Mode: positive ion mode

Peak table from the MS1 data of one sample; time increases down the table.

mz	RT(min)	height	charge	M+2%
313.910	0.10	9.1e0	-	-
446.752	0.10	8.1e0	-	-
382.833	0.14	2.0e1	-	-
349.826	0.14	3.0e0	-	-
101.505	0.15	7.1e0	-	-
551.679	0.17	6.1e0	-	-
100.956	0.19	1.6e1	-	-
223.064	0.19	1.6e1	-	-
126.972	0.19	1.1e1	-	-
208.937	0.19	5.1e0	-	-
298.088	0.22	1.5e1	-	-
195.916	0.22	8.9e0	-	-
135.969	0.22	6.1e0	-	-
155.000	0.24	1.7e1	-	-
178.990	0.24	1.4e1	-	-
291.824	0.24	1.0e1	-	-
245.878	0.24	7.1e0	-	-
297.083	0.26	4.3e1	-	-
110.975	0.26	1.3e1	-	-
267.898	0.26	1.3e1	-	-
380.845	0.26	1.2e1	-	-
616.608	0.26	4.1e0	-	-
281.049	0.27	3.0e1	-	-
260.882	0.27	1.6e1	-	-
156.964	0.27	1.2e1	-	-
155.964	0.27	1.1e1	-	-
165.983	0.27	5.1e0	-	-
114.964	0.29	4.5e1	-	-
382.842	0.29	1.8e1	-	-
100.966	0.29	1.3e1	-	-
241.889	0.29	1.1e1	-	-
188.981	0.31	1.1e1	-	-
580.684	0.31	8.1e0	-	-
105.962	0.31	6.1e0	-	-
211.425	0.32	8.1e0	-	-
138.975	0.34	2.8e1	-	-
383.834	0.34	1.5e1	-	-
257.858	0.34	1.1e1	-	-
244.892	0.34	7.1e0	-	-
382.829	0.36	1.4e1	-	-
384.844	0.36	1.4e1	-	-
378.845	0.36	8.2e0	-	-
149.023	0.36	3.2e0	-	-
183.967	0.37	8.1e0	-	-
142.991	0.39	5.2e1	-	-
385.833	0.39	1.7e1	-	-
102.966	0.39	1.1e1	-	-
404.742	0.39	5.1e0	-	-
300.856	0.41	1.8e1	-	-
380.836	0.41	1.8e1	-	-
265.868	0.41	1.3e1	-	-
250.854	0.41	8.1e0	-	-
109.971	0.41	7.1e0	-	-
386.838	0.42	1.8e1	-	-
158.003	0.42	1.0e1	-	-
143.462	0.42	3.1e0	-	-
142.960	0.44	2.1e1	-	-
405.753	0.44	1.4e1	-	-
102.939	0.44	5.1e0	-	-
188.973	0.46	1.6e1	-	-
179.068	0.46	1.3e1	-	-
105.958	0.46	5.1e0	-	-
247.879	0.46	5.1e0	-	-
117.960	0.48	3.2e1	-	-
161.968	0.48	1.9e1	-	-
298.089	0.48	1.2e1	-	-
183.962	0.48	1.0e1	-	-
113.939	0.48	1.0e1	-	-
117.956	0.49	3.5e1	-	-
125.967	0.49	2.4e1	-	-
298.853	0.49	1.7e1	-	-
357.819	0.49	7.1e0	-	-
484.720	0.49	6.1e0	-	-
128.951	0.51	2.7e1	-	-
377.844	0.51	8.1e0	-	-
146.960	0.53	1.8e1	-	-
243.881	0.54	1.5e1	-	-
278.895	0.54	1.3e1	-	-
119.961	0.54	1.0e1	-	-
118.959	0.54	8.8e0	-	-
410.757	0.54	7.1e0	-	-
276.856	0.54	6.1e0	-	-
108.516	0.54	6.1e0	-	-
492.767	0.54	5.1e0	-	-
301.847	0.56	1.3e1	-	-
236.931	0.56	7.8e0	-	-
148.939	0.56	5.1e0	-	-
147.952	0.58	3.4e1	-	-
116.953	0.58	2.2e1	-	-
380.840	0.58	1.8e1	-	-
112.957	0.58	1.7e1	-	-
382.836	0.58	1.5e1	-	-
128.030	0.58	1.1e1	-	-
109.965	0.58	9.0e0	-	-
140.954	0.60	3.5e1	-	-
298.080	0.60	1.8e1	-	-
159.967	0.60	1.4e1	-	-
125.964	0.61	2.6e1	-	-
281.051	0.61	2.2e1	-	-
185.987	0.61	2.0e1	-	-
178.986	0.61	1.1e1	-	-
384.841	0.63	1.7e1	-	-
100.957	0.63	1.7e1	-	-
383.842	0.63	1.4e1	-	-
250.859	0.63	9.3e0	-	-
283.049	0.63	6.1e0	-	-
149.018	0.63	4.1e0	-	-
185.981	0.65	2.9e1	-	-
101.506	0.68	1.0e1	-	-
130.966	0.73	4.8e1	-	-
616.830	0.75	5.6e1	-	-
746.786	0.75	4.4e1	-	-
804.764	0.75	4.1e1	-	-
592.814	0.76	5.8e1	-	-
241.995	0.76	5.3e1	-	-
899.772	0.76	5.1e1	-	-
515.854	0.76	5.1e1	-	-
476.841	0.78	3.9e1	-	-
297.079	0.92	3.8e1	-	-
189.039	0.95	3.9e1	-	-
479.023	0.97	4.8e1	-	-
335.068	0.97	4.8e1	-	-
134.044	0.99	5.8e1	-	-
361.046	0.99	4.8e1	-	-
346.014	1.00	4.6e1	-	-
501.103	1.00	3.4e1	-	-
389.981	1.00	1.7e1	-	-
153.999	1.02	5.0e1	-	-
273.007	1.02	3.7e1	-	-
297.083	1.02	2.7e1	-	-
281.055	1.04	3.0e1	-	-
203.002	1.05	3.0e1	-	-
318.973	1.05	2.0e1	-	-
288.921	1.07	2.8e1	-	-
537.063	1.07	2.3e1	-	-
363.040	1.07	2.3e1	-	-
585.865	1.09	2.6e1	-	-
477.950	1.09	2.1e1	-	-
422.942	1.09	1.6e1	-	-
401.015	1.11	3.8e1	-	-
319.965	1.11	3.3e1	-	-
179.053	1.11	2.8e1	-	-
568.902	1.11	2.6e1	-	-
357.955	1.11	2.4e1	-	-
187.978	1.12	4.1e1	-	-
584.868	1.14	3.8e1	-	-
140.989	1.14	2.9e1	-	-
175.020	1.14	2.4e1	-	-
131.033	1.14	2.3e1	-	-
252.963	1.14	2.3e1	-	-
554.916	1.14	1.5e1	-	-
146.009	1.14	1.2e1	-	-
645.922	1.16	4.1e1	-	-
568.890	1.16	3.7e1	-	-
190.950	1.16	3.6e1	-	-
250.968	1.16	3.4e1	-	-
393.978	1.16	3.3e1	-	-
586.871	1.16	3.2e1	-	-
531.042	1.16	3.0e1	-	-
247.963	1.16	1.7e1	-	-
104.999	1.16	1.1e1	-	-
230.991	1.17	5.7e1	-	-
278.968	1.17	4.1e1	-	-
300.931	1.17	2.0e1	-	-
130.997	1.19	5.6e1	-	-
452.844	1.19	4.6e1	1	-
450.849	1.19	3.6e1	-	-
458.989	1.19	3.1e1	-	-
643.909	1.19	2.2e1	-	-
264.956	1.19	1.1e1	-	-
384.969	1.21	3.0e1	-	-
582.876	1.21	2.8e1	-	-
567.906	1.21	2.3e1	-	-
171.973	1.21	1.8e1	-	-
191.987	1.21	1.3e1	-	-
187.982	1.22	3.9e1	-	-
368.967	1.22	2.4e1	-	-
335.976	1.24	4.3e1	-	-
379.968	1.26	2.5e1	-	-
126.971	1.26	2.1e1	-	-
110.008	1.28	3.9e1	-	-
238.949	1.29	3.9e1	-	-
130.966	1.29	1.4e1	-	-
281.045	1.31	2.8e1	-	-
113.965	1.31	1.5e1	-	-
186.971	1.33	5.1e1	-	-
243.978	1.33	1.7e1	-	-
454.997	1.33	1.7e1	-	-
102.962	1.33	1.0e1	-	-
394.971	1.34	2.2e1	-	-
128.950	1.34	1.8e1	-	-
277.028	1.36	5.5e1	-	-
116.071	1.36	2.2e1	-	-
140.951	1.36	1.2e1	-	-
143.038	1.36	9.2e0	-	-
224.066	1.36	9.1e0	-	-
110.978	1.36	8.1e0	-	-
154.970	1.38	2.7e1	-	-
223.061	1.38	1.6e1	-	-
145.052	1.38	1.5e1	-	-
115.964	1.39	4.8e1	-	-
142.990	1.39	2.9e1	-	-
294.959	1.39	2.8e1	-	-
115.040	1.39	1.3e1	-	-
102.056	1.39	1.3e1	-	-
158.961	1.41	3.6e1	-	-
271.970	1.41	2.7e1	-	-
435.869	1.41	1.4e1	-	-
142.085	1.41	1.3e1	-	-
139.988	1.43	3.4e1	-	-
236.950	1.43	3.1e1	-	-
281.052	1.43	3.1e1	-	-
161.966	1.43	2.3e1	-	-
114.957	1.43	2.1e1	-	-
250.964	1.45	3.1e1	-	-
182.961	1.45	2.2e1	-	-
155.973	1.46	4.7e1	-	-
227.974	1.46	1.8e1	-	-
104.052	1.48	3.2e1	-	-
116.069	1.48	1.8e1	-	-
422.980	1.50	3.6e1	-	-
296.955	1.50	2.0e1	-	-
668.032	1.51	4.2e1	-	-
407.023	1.51	3.4e1	-	-
340.078	1.51	3.3e1	-	-
175.025	1.51	3.3e1	-	-
204.964	1.51	2.6e1	-	-
360.941	1.51	2.5e1	-	-
570.859	1.51	2.5e1	-	-
695.858	1.51	1.2e1	-	-
465.964	1.53	4.8e1	-	-
111.006	1.53	3.9e1	-	-
414.021	1.53	3.8e1	-	-
358.937	1.53	2.9e1	-	-
566.860	1.53	2.9e1	-	-
409.005	1.53	2.2e1	-	-
453.013	1.53	2.0e1	-	-
359.931	1.53	1.6e1	-	-
496.965	1.55	5.5e1	-	-
467.968	1.55	5.1e1	-	-
416.008	1.55	3.3e1	-	-
466.961	1.55	2.9e1	-	-
742.918	1.55	1.3e1	-	-
449.975	1.55	1.3e1	-	-
624.988	1.56	2.0e1	-	-
730.073	1.56	1.8e1	-	-
114.036	1.56	1.7e1	-	-
415.015	1.56	1.3e1	-	-
147.069	1.56	1.2e1	-	-
292.984	1.58	3.5e1	-	-
253.962	1.58	2.9e1	-	-
382.987	1.58	2.7e1	-	-
145.046	1.58	2.5e1	-	-
100.507	1.58	2.4e1	-	-
127.038	1.58	1.8e1	-	-
413.004	1.58	1.6e1	-	-
573.870	1.60	1.6e1	-	-
169.973	1.62	5.0e1	-	-
346.121	1.62	2.4e1	-	-
226.971	1.62	2.3e1	-	-
378.976	1.62	2.3e1	-	-
189.038	1.62	1.9e1	-	-
204.961	1.62	1.2e1	-	-
364.967	1.63	4.3e1	-	-
281.053	1.63	3.1e1	-	-
113.965	1.63	1.7e1	-	-
155.968	1.63	9.0e0	-	-
120.065	1.63	8.9e0	-	-
285.938	1.65	5.0e1	-	-
229.970	1.65	3.7e1	-	-
186.980	1.65	3.1e1	-	-
502.117	1.65	1.9e1	-	-
424.977	1.65	1.2e1	-	-
517.924	1.65	1.0e1	-	-
171.147	1.65	6.1e0	-	-
258.981	1.67	3.5e1	-	-
252.970	1.67	3.2e1	-	-
413.015	1.67	3.2e1	-	-
164.072	1.67	3.2e1	-	-
456.851	1.67	2.1e1	-	-
324.972	1.67	2.1e1	-	-
424.098	1.67	1.8e1	-	-
360.140	1.67	1.5e1	-	-
306.957	1.68	5.5e1	-	-
364.961	1.68	3.4e1	-	-
293.090	1.68	1.9e1	-	-
161.970	1.68	1.1e1	-	-
102.056	1.68	8.6e0	-	-
224.969	1.70	4.2e1	-	-
117.017	1.70	3.0e1	-	-
167.970	1.70	9.1e0	-	-
171.970	1.72	3.4e1	-	-
489.052	1.72	2.0e1	-	-
454.845	1.72	1.9e1	-	-
450.844	1.72	1.7e1	-	-
478.880	1.73	1.6e1	-	-
374.868	1.73	1.3e1	-	-
398.858	1.73	1.2e1	-	-
128.030	1.75	1.5e1	-	-
157.975	1.75	1.4e1	-	-
232.975	1.75	8.1e0	-	-
103.963	1.77	1.2e1	-	-
110.009	1.77	9.1e0	-	-
139.987	1.82	3.2e1	-	-
114.957	1.82	2.3e1	-	-
495.972	1.82	1.5e1	-	-
334.139	1.84	3.9e1	-	-
145.050	1.84	3.1e1	-	-
196.045	1.84	2.4e1	-	-
138.974	1.85	2.0e1	-	-
179.068	1.85	1.7e1	-	-
117.932	1.85	1.1e1	-	-
380.833	1.85	1.1e1	-	-
818.141	1.87	5.8e1	-	-
115.039	1.87	2.5e1	-	-
482.101	1.89	3.1e1	-	-
455.071	1.89	2.1e1	-	-
133.973	1.89	1.4e1	-	-
103.965	1.89	8.1e0	-	-
213.967	1.90	5.2e1	-	-
571.076	1.90	3.9e1	-	-
173.986	1.90	3.7e1	-	-
147.047	1.90	3.6e1	-	-
691.109	1.90	2.8e1	-	-
443.062	1.90	2.3e1	-	-
298.074	1.90	1.3e1	-	-
146.956	1.90	9.1e0	-	-
507.984	1.94	4.1e1	-	-
138.980	1.96	2.8e1	-	-
159.963	1.96	1.2e1	-	-
144.985	1.97	7.1e0	-	-
388.131	1.99	4.6e1	-	-
372.117	1.99	3.6e1	-	-
265.990	1.99	1.5e1	-	-
135.970	1.99	1.1e1	-	-
227.139	1.99	1.1e1	-	-
508.990	2.01	3.4e1	-	-
128.949	2.02	2.1e1	-	-
702.106	2.02	2.1e1	-	-
186.957	2.04	4.9e1	-	-
114.964	2.04	2.9e1	-	-
221.083	2.04	1.1e1	-	-
152.055	2.06	3.4e1	-	-
155.967	2.06	9.1e0	-	-
147.950	2.07	2.3e1	-	-
262.960	2.07	2.2e1	-	-
187.976	2.07	1.6e1	-	-
385.842	2.07	1.2e1	-	-
126.972	2.07	1.2e1	-	-
703.120	2.09	1.9e1	-	-
236.945	2.09	1.5e1	-	-
139.985	2.11	4.5e1	-	-
352.058	2.11	2.5e1	-	-
110.976	2.11	1.9e1	-	-
691.161	2.11	1.6e1	-	-
185.985	2.11	1.6e1	-	-
159.967	2.13	1.2e1	-	-
142.958	2.14	1.3e1	-	-
112.959	2.14	1.2e1	-	-
140.952	2.16	3.3e1	-	-
133.973	2.16	2.5e1	-	-
289.983	2.16	1.5e1	-	-
156.973	2.16	1.4e1	-	-
178.987	2.18	2.2e1	-	-
267.898	2.18	1.3e1	-	-
135.972	2.18	1.2e1	-	-
161.967	2.18	9.1e0	-	-
297.086	2.19	2.6e1	-	-
179.070	2.19	1.8e1	-	-
108.960	2.19	1.5e1	-	-
221.087	2.21	4.2e1	-	-
306.042	2.21	3.3e1	-	-
145.048	2.23	2.5e1	-	-
110.979	2.23	9.1e0	-	-
137.058	2.24	3.5e1	-	-
127.037	2.24	2.0e1	-	-
213.964	2.26	1.3e1	-	-
151.095	2.28	4.7e1	-	-
176.967	2.28	3.2e1	-	-
128.034	2.28	1.1e1	-	-
146.957	2.28	1.0e1	-	-
243.885	2.28	9.1e0	-	-
126.970	2.30	1.2e1	-	-
118.963	2.30	7.7e0	-	-
128.954	2.31	3.2e1	-	-
297.083	2.31	3.0e1	-	-
125.966	2.31	2.7e1	-	-
298.084	2.31	1.9e1	-	-
139.989	2.33	4.9e1	-	-
286.134	2.33	4.1e1	-	-
142.990	2.35	3.0e1	-	-
313.912	2.35	7.5e0	-	-
112.958	2.38	1.8e1	-	-
109.966	2.38	8.0e0	-	-
111.015	2.40	9.4e0	-	-
208.060	2.41	4.7e1	-	-
185.978	2.41	2.0e1	-	-
148.057	2.41	1.2e1	-	-
100.971	2.41	1.1e1	-	-
140.951	2.45	3.6e1	-	-
